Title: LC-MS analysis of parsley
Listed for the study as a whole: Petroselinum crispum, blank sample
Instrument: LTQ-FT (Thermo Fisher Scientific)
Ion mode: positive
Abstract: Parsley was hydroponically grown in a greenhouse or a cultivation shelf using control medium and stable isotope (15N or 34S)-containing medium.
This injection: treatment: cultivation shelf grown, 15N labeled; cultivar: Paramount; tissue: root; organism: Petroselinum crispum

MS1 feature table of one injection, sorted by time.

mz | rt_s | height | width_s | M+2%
807.232 | 3229 | 4.1e5 | 20 | 12
745.228 | 3244 | 2.1e5 | 22 | -
819.286 | 3285 | 1.9e5 | 26 | -
569.243 | 3290 | 1.2e6 | 20 | 8
745.274 | 3305 | 6.3e5 | 21 | -
747.245 | 3311 | 2.7e5 | 18 | -
717.280 | 3311 | 1.8e5 | 23 | -
857.299 | 3327 | 2.3e5 | 27 | 26
831.232 | 3350 | 2.1e5 | 27 | -
803.288 | 3356 | 4.4e5 | 28 | -
803.288 | 3392 | 2.7e6 | 21 | 17
802.291 | 3392 | 5.7e5 | 21 | -
761.269 | 3398 | 2.1e5 | 28 | 15
773.264 | 3404 | 2.0e5 | 23 | -
833.244 | 3415 | 2.5e5 | 34 | 14
729.280 | 3427 | 3.3e5 | 16 | -
775.285 | 3432 | 2.1e5 | 82 | 17
803.288 | 3455 | 4.7e6 | 27 | 18
802.292 | 3455 | 1.0e6 | 27 | -
569.244 | 3455 | 2.1e5 | 22 | -
743.260 | 3483 | 1.2e6 | 39 | -
859.263 | 3500 | 2.2e5 | 23 | -
745.270 | 3506 | 1.6e6 | 23 | 16
569.244 | 3506 | 3.4e5 | 23 | -
469.255 | 3538 | 1.3e6 | 20 | 4
771.317 | 3548 | 3.1e6 | 21 | 13
770.320 | 3548 | 4.5e5 | 21 | -
601.270 | 3559 | 3.0e5 | 21 | -
439.245 | 3559 | 2.1e5 | 16 | -
585.238 | 3564 | 5.4e5 | 47 | 9
553.248 | 3564 | 3.2e5 | 22 | -
787.295 | 3591 | 4.4e5 | 23 | 17
803.288 | 3602 | 5.2e5 | 27 | 21
437.229 | 3608 | 2.5e6 | 21 | -
585.238 | 3613 | 5.7e5 | 21 | 9
567.228 | 3613 | 4.1e5 | 26 | -
569.244 | 3613 | 3.1e5 | 44 | -
409.247 | 3613 | 1.9e5 | 21 | -
641.277 | 3618 | 5.6e5 | 21 | -
571.259 | 3623 | 7.2e5 | 22 | 8
